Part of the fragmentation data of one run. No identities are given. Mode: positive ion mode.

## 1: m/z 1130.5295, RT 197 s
* 1130.538 -> 100
* 628.292 -> 12
* 503.244 -> 12
* 871.377 -> 12
* 1055.490 -> 10
* 204.091 -> 7
* 316.186 -> 7
* 791.351 -> 7
* 217.121 -> 6
* 304.149 -> 6
* 525.236 -> 6
* 872.388 -> 5
* 186.083 -> 5
* 602.291 -> 5
* 685.298 -> 5
* 213.134 -> 5
* 346.216 -> 5
* 942.424 -> 5
* 627.406 -> 5
* 505.263 -> 5
* 1069.486 -> 5
* 1057.521 -> 5

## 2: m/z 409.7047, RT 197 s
* 188.072 -> 100
* 129.106 -> 21
* 205.097 -> 19
* 159.093 -> 17
* 189.076 -> 15
* 146.063 -> 14
* 185.092 -> 11
* 331.158 -> 9
* 254.123 -> 9
* 84.084 -> 8
* 157.100 -> 8
* 244.131 -> 8
* 120.083 -> 8
* 186.125 -> 8
* 226.115 -> 7
* 284.159 -> 6
* 86.103 -> 6
* 136.079 -> 6
* 143.119 -> 6
* 215.139 -> 6
* 144.089 -> 5
* 227.103 -> 5

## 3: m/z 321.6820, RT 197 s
* 156.079 -> 100
* 244.170 -> 59
* 136.079 -> 58
* 235.116 -> 55
* 86.101 -> 39
* 110.074 -> 34
* 129.105 -> 32
* 253.130 -> 27
* 147.114 -> 23
* 226.153 -> 21
* 175.125 -> 17
* 249.156 -> 16
* 141.104 -> 16
* 143.123 -> 14
* 130.088 -> 13
* 183.149 -> 13
* 226.109 -> 12
* 120.083 -> 12
* 116.075 -> 11
* 158.083 -> 11
* 136.048 -> 10
* 236.118 -> 10

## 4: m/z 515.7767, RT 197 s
* 229.117 -> 100
* 229.153 -> 94
* 201.123 -> 94
* 263.138 -> 73
* 129.106 -> 67
* 244.130 -> 60
* 273.117 -> 52
* 215.141 -> 51
* 304.128 -> 41
* 258.144 -> 41
* 136.079 -> 41
* 242.186 -> 36
* 102.059 -> 31
* 110.075 -> 29
* 286.142 -> 28
* 230.156 -> 24
* 185.129 -> 24
* 287.144 -> 22
* 183.111 -> 22
* 432.224 -> 21
* 187.145 -> 20
* 213.087 -> 19

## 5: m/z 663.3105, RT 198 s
* 628.340 -> 100
* 663.317 -> 44
* 661.320 -> 34
* 187.111 -> 33
* 660.320 -> 30
* 303.134 -> 30
* 629.341 -> 29
* 300.190 -> 26
* 387.158 -> 25
* 86.103 -> 21
* 227.068 -> 20
* 397.240 -> 20
* 535.216 -> 19
* 201.124 -> 19
* 386.168 -> 18
* 660.374 -> 18
* 344.141 -> 17
* 229.152 -> 17
* 233.154 -> 17
* 361.179 -> 16
* 171.114 -> 16
* 660.418 -> 16

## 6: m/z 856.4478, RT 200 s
* 856.453 -> 100
* 628.305 -> 99
* 229.154 -> 51
* 610.292 -> 34
* 629.303 -> 30
* 443.221 -> 29
* 611.286 -> 27
* 517.268 -> 24
* 415.228 -> 21
* 414.231 -> 14
* 600.312 -> 11
* 425.205 -> 11
* 500.244 -> 10
* 339.200 -> 10
* 204.086 -> 8
* 612.295 -> 8
* 839.424 -> 8
* 187.102 -> 7
* 186.086 -> 7
* 527.322 -> 7
* 484.239 -> 6
* 583.294 -> 6

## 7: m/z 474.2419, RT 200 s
* 129.104 -> 100
* 245.112 -> 75
* 229.150 -> 43
* 120.084 -> 42
* 231.099 -> 36
* 136.079 -> 34
* 201.122 -> 31
* 185.166 -> 29
* 213.087 -> 28
* 186.123 -> 23
* 348.160 -> 23
* 86.101 -> 22
* 185.093 -> 22
* 143.119 -> 22
* 247.110 -> 20
* 241.083 -> 19
* 357.193 -> 19
* 175.120 -> 18
* 169.098 -> 18
* 197.130 -> 18
* 261.144 -> 18
* 229.107 -> 18

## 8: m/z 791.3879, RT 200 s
* 578.280 -> 100
* 211.144 -> 57
* 368.142 -> 42
* 374.202 -> 39
* 183.150 -> 31
* 579.290 -> 26
* 214.121 -> 25
* 186.125 -> 24
* 311.171 -> 19
* 293.112 -> 19
* 791.383 -> 17
* 503.252 -> 16
* 86.102 -> 13
* 424.253 -> 13
* 504.250 -> 12
* 201.127 -> 11
* 580.288 -> 11
* 229.119 -> 10
* 716.357 -> 9
* 204.088 -> 9
* 187.108 -> 8
* 185.093 -> 8

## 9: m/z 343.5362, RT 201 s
* 120.084 -> 100
* 173.130 -> 50
* 255.145 -> 24
* 86.102 -> 19
* 201.123 -> 15
* 103.058 -> 14
* 157.101 -> 12
* 187.141 -> 12
* 175.123 -> 11
* 129.104 -> 11
* 140.086 -> 10
* 272.174 -> 10
* 212.140 -> 9
* 112.091 -> 9
* 172.111 -> 9
* 229.154 -> 8
* 116.072 -> 8
* 121.087 -> 8
* 185.095 -> 8
* 115.092 -> 8
* 197.104 -> 8
* 143.121 -> 7

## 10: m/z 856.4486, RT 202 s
* 856.449 -> 100
* 628.306 -> 89
* 229.154 -> 42
* 629.305 -> 38
* 610.295 -> 31
* 443.221 -> 26
* 415.225 -> 26
* 517.269 -> 22
* 611.285 -> 20
* 500.250 -> 16
* 186.083 -> 12
* 398.205 -> 11
* 357.212 -> 11
* 444.244 -> 11
* 425.201 -> 10
* 285.152 -> 10
* 668.357 -> 10
* 213.126 -> 10
* 600.312 -> 10
* 556.284 -> 10
* 230.155 -> 10
* 482.234 -> 10

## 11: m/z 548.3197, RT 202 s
* 199.180 -> 100
* 227.174 -> 73
* 201.124 -> 69
* 240.096 -> 62
* 279.131 -> 58
* 129.105 -> 51
* 187.106 -> 47
* 231.095 -> 46
* 244.164 -> 45
* 185.093 -> 36
* 229.118 -> 36
* 243.131 -> 34
* 215.140 -> 33
* 130.055 -> 32
* 203.104 -> 32
* 244.131 -> 32
* 101.076 -> 31
* 200.186 -> 30
* 86.103 -> 29
* 175.118 -> 29
* 173.129 -> 29
* 226.120 -> 28

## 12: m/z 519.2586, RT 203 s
* 110.074 -> 100
* 120.084 -> 85
* 136.079 -> 76
* 129.106 -> 49
* 130.090 -> 42
* 215.136 -> 38
* 201.122 -> 37
* 274.107 -> 35
* 249.161 -> 33
* 84.084 -> 30
* 199.180 -> 28
* 235.115 -> 27
* 185.129 -> 26
* 219.079 -> 25
* 156.078 -> 24
* 197.128 -> 23
* 344.153 -> 22
* 217.135 -> 22
* 171.116 -> 22
* 229.116 -> 22
* 173.094 -> 21
* 243.129 -> 20

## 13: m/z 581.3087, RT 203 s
* 215.140 -> 100
* 201.124 -> 34
* 243.132 -> 32
* 129.106 -> 30
* 326.170 -> 27
* 203.101 -> 26
* 263.138 -> 24
* 197.129 -> 24
* 229.118 -> 22
* 120.085 -> 22
* 187.075 -> 22
* 187.113 -> 19
* 270.179 -> 18
* 136.077 -> 18
* 225.122 -> 16
* 286.175 -> 16
* 284.157 -> 15
* 215.103 -> 15
* 351.208 -> 15
* 185.166 -> 15
* 173.097 -> 15
* 188.074 -> 14

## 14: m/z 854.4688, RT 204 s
* 668.376 -> 100
* 555.289 -> 72
* 651.343 -> 49
* 538.264 -> 41
* 854.472 -> 34
* 669.376 -> 30
* 640.380 -> 20
* 556.289 -> 19
* 623.352 -> 16
* 442.205 -> 14
* 527.300 -> 13
* 628.313 -> 13
* 510.264 -> 12
* 356.191 -> 12
* 670.386 -> 12
* 399.242 -> 12
* 652.347 -> 11
* 228.132 -> 10
* 328.165 -> 10
* 443.219 -> 10
* 341.216 -> 10
* 467.227 -> 9

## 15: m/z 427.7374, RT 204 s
* 187.108 -> 100
* 129.106 -> 25
* 120.085 -> 19
* 200.106 -> 18
* 228.133 -> 17
* 199.146 -> 16
* 215.141 -> 14
* 136.076 -> 14
* 197.128 -> 13
* 183.150 -> 13
* 213.158 -> 13
* 200.141 -> 12
* 156.080 -> 12
* 279.133 -> 11
* 229.153 -> 10
* 116.074 -> 10
* 314.144 -> 9
* 86.101 -> 9
* 201.124 -> 8
* 213.085 -> 8
* 102.055 -> 8
* 84.086 -> 8

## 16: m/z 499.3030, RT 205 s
* 272.160 -> 100
* 169.136 -> 54
* 197.129 -> 44
* 273.163 -> 19
* 129.105 -> 16
* 467.262 -> 10
* 86.101 -> 10
* 183.149 -> 9
* 198.132 -> 8
* 469.310 -> 8
* 175.111 -> 8
* 215.139 -> 7
* 441.316 -> 6
* 110.075 -> 6
* 84.086 -> 6
* 170.139 -> 6
* 368.192 -> 6
* 173.131 -> 6
* 136.079 -> 5
* 201.123 -> 5
* 226.158 -> 5
* 371.230 -> 5

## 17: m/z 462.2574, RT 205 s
* 129.106 -> 100
* 226.154 -> 69
* 201.120 -> 35
* 143.122 -> 33
* 120.083 -> 31
* 136.078 -> 24
* 325.226 -> 22
* 375.221 -> 22
* 256.165 -> 21
* 215.140 -> 19
* 187.110 -> 19
* 173.131 -> 19
* 171.112 -> 18
* 84.084 -> 18
* 110.076 -> 18
* 215.100 -> 17
* 244.130 -> 15
* 101.076 -> 15
* 200.143 -> 15
* 147.078 -> 15
* 102.061 -> 15
* 233.095 -> 14

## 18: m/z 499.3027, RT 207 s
* 272.160 -> 100
* 197.129 -> 63
* 169.135 -> 49
* 129.105 -> 35
* 201.124 -> 22
* 86.102 -> 14
* 273.165 -> 14
* 136.079 -> 12
* 325.223 -> 11
* 401.249 -> 11
* 120.084 -> 10
* 353.213 -> 10
* 175.111 -> 10
* 229.119 -> 10
* 371.234 -> 9
* 215.138 -> 9
* 110.075 -> 8
* 343.227 -> 8
* 226.157 -> 8
* 467.257 -> 8
* 299.209 -> 8
* 187.112 -> 8

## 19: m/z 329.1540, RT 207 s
* 120.085 -> 100
* 110.075 -> 67
* 156.077 -> 39
* 103.057 -> 23
* 166.062 -> 23
* 235.118 -> 17
* 129.106 -> 13
* 243.103 -> 12
* 187.114 -> 10
* 225.095 -> 10
* 84.089 -> 10
* 121.086 -> 9
* 111.080 -> 9
* 212.114 -> 9
* 179.093 -> 9
* 143.121 -> 8
* 216.102 -> 8
* 152.081 -> 7
* 159.091 -> 7
* 112.091 -> 7
* 263.103 -> 7
* 207.084 -> 7

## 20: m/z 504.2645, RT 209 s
* 136.079 -> 100
* 201.124 -> 92
* 129.107 -> 55
* 86.103 -> 46
* 231.099 -> 42
* 156.079 -> 41
* 173.130 -> 39
* 110.074 -> 36
* 243.137 -> 35
* 229.121 -> 35
* 272.161 -> 35
* 300.154 -> 35
* 120.085 -> 34
* 171.113 -> 34
* 254.151 -> 34
* 215.143 -> 30
* 116.078 -> 29
* 212.101 -> 29
* 263.141 -> 27
* 115.092 -> 26
* 199.179 -> 25
* 217.133 -> 25

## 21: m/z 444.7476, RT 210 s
* 159.094 -> 100
* 129.105 -> 54
* 204.136 -> 53
* 390.213 -> 51
* 143.084 -> 40
* 115.090 -> 40
* 143.121 -> 33
* 215.138 -> 30
* 187.146 -> 28
* 187.107 -> 27
* 120.085 -> 24
* 86.102 -> 23
* 147.115 -> 23
* 110.077 -> 22
* 229.155 -> 21
* 391.219 -> 20
* 244.134 -> 20
* 329.218 -> 19
* 173.126 -> 17
* 226.120 -> 17
* 160.096 -> 17
* 183.151 -> 16

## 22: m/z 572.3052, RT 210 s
* 229.154 -> 100
* 171.150 -> 90
* 203.122 -> 59
* 343.196 -> 57
* 215.139 -> 56
* 201.123 -> 56
* 300.152 -> 56
* 199.145 -> 50
* 183.112 -> 44
* 136.081 -> 44
* 157.138 -> 38
* 216.098 -> 37
* 197.128 -> 35
* 228.136 -> 35
* 245.115 -> 35
* 358.196 -> 35
* 187.070 -> 34
* 187.109 -> 33
* 227.174 -> 30
* 110.076 -> 29
* 129.105 -> 29
* 185.165 -> 29

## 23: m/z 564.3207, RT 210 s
* 129.105 -> 100
* 344.143 -> 50
* 229.122 -> 46
* 102.058 -> 44
* 226.119 -> 39
* 263.141 -> 39
* 201.125 -> 36
* 120.083 -> 29
* 229.153 -> 25
* 147.079 -> 24
* 244.128 -> 24
* 86.101 -> 21
* 104.056 -> 21
* 213.085 -> 21
* 173.094 -> 20
* 136.078 -> 20
* 243.137 -> 19
* 171.115 -> 18
* 427.212 -> 18
* 300.155 -> 18
* 110.076 -> 17
* 318.121 -> 17

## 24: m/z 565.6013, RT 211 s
* 229.117 -> 100
* 201.124 -> 71
* 129.105 -> 55
* 215.138 -> 34
* 213.089 -> 27
* 120.084 -> 24
* 258.144 -> 20
* 173.131 -> 19
* 104.055 -> 18
* 203.111 -> 17
* 159.090 -> 17
* 403.198 -> 17
* 217.081 -> 17
* 244.132 -> 17
* 226.154 -> 16
* 86.101 -> 16
* 102.059 -> 16
* 240.135 -> 16
* 136.080 -> 15
* 242.185 -> 15
* 229.153 -> 15
* 520.275 -> 15

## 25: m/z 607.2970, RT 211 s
* 237.124 -> 100
* 265.120 -> 40
* 245.112 -> 18
* 120.083 -> 18
* 129.104 -> 16
* 605.320 -> 15
* 235.119 -> 15
* 212.103 -> 15
* 215.138 -> 15
* 334.159 -> 15
* 147.114 -> 14
* 412.191 -> 14
* 86.101 -> 14
* 344.190 -> 14
* 201.124 -> 14
* 272.164 -> 14
* 197.130 -> 13
* 242.153 -> 13
* 155.083 -> 13
* 136.078 -> 13
* 127.090 -> 12
* 238.127 -> 12

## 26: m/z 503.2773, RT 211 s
* 229.155 -> 100
* 359.176 -> 44
* 217.135 -> 38
* 263.140 -> 37
* 186.123 -> 37
* 183.148 -> 36
* 169.136 -> 36
* 86.101 -> 32
* 246.091 -> 32
* 120.085 -> 30
* 248.160 -> 29
* 201.124 -> 26
* 245.131 -> 22
* 147.117 -> 21
* 173.128 -> 21
* 458.236 -> 21
* 187.072 -> 19
* 129.106 -> 19
* 171.111 -> 17
* 276.135 -> 17
* 345.159 -> 17
* 227.178 -> 16

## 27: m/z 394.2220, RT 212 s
* 120.084 -> 100
* 143.121 -> 78
* 156.079 -> 72
* 231.113 -> 70
* 86.102 -> 46
* 186.094 -> 42
* 110.075 -> 40
* 101.075 -> 38
* 169.134 -> 37
* 166.088 -> 36
* 248.138 -> 35
* 197.130 -> 32
* 200.140 -> 26
* 230.125 -> 26
* 242.151 -> 25
* 331.206 -> 25
* 129.106 -> 25
* 201.122 -> 24
* 84.049 -> 23
* 183.115 -> 23
* 203.118 -> 22
* 131.122 -> 19

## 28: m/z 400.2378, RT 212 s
* 143.121 -> 100
* 120.085 -> 95
* 185.094 -> 40
* 157.099 -> 37
* 171.115 -> 35
* 173.131 -> 33
* 255.147 -> 29
* 272.171 -> 27
* 213.124 -> 23
* 172.110 -> 19
* 280.168 -> 19
* 229.153 -> 19
* 217.135 -> 18
* 201.124 -> 18
* 175.121 -> 16
* 212.107 -> 16
* 129.107 -> 16
* 86.102 -> 15
* 212.145 -> 14
* 214.122 -> 14
* 112.089 -> 12
* 245.125 -> 12

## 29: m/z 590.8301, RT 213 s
* 242.149 -> 100
* 215.140 -> 89
* 156.079 -> 63
* 243.133 -> 45
* 370.207 -> 42
* 173.128 -> 39
* 489.282 -> 39
* 259.174 -> 36
* 171.112 -> 35
* 590.829 -> 33
* 183.151 -> 33
* 472.253 -> 31
* 187.145 -> 31
* 143.121 -> 29
* 299.176 -> 29
* 86.103 -> 26
* 288.138 -> 26
* 211.144 -> 25
* 231.118 -> 25
* 468.269 -> 24
* 589.328 -> 24
* 276.135 -> 23

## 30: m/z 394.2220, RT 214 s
* 120.085 -> 100
* 143.121 -> 70
* 156.078 -> 59
* 110.074 -> 55
* 231.112 -> 55
* 169.133 -> 51
* 166.085 -> 33
* 129.102 -> 32
* 263.140 -> 31
* 86.101 -> 30
* 171.113 -> 30
* 200.143 -> 30
* 201.119 -> 29
* 183.114 -> 29
* 230.128 -> 27
* 214.134 -> 24
* 197.128 -> 24
* 248.141 -> 24
* 170.141 -> 23
* 177.103 -> 23
* 214.150 -> 22
* 186.096 -> 21

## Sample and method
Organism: Mus musculus
Acquired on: maXis 4G
Run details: treatment: taurocholic acid gavage; material: duodenum; extract: methanol-water (7:3)
Data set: Bile acids gavage experiment
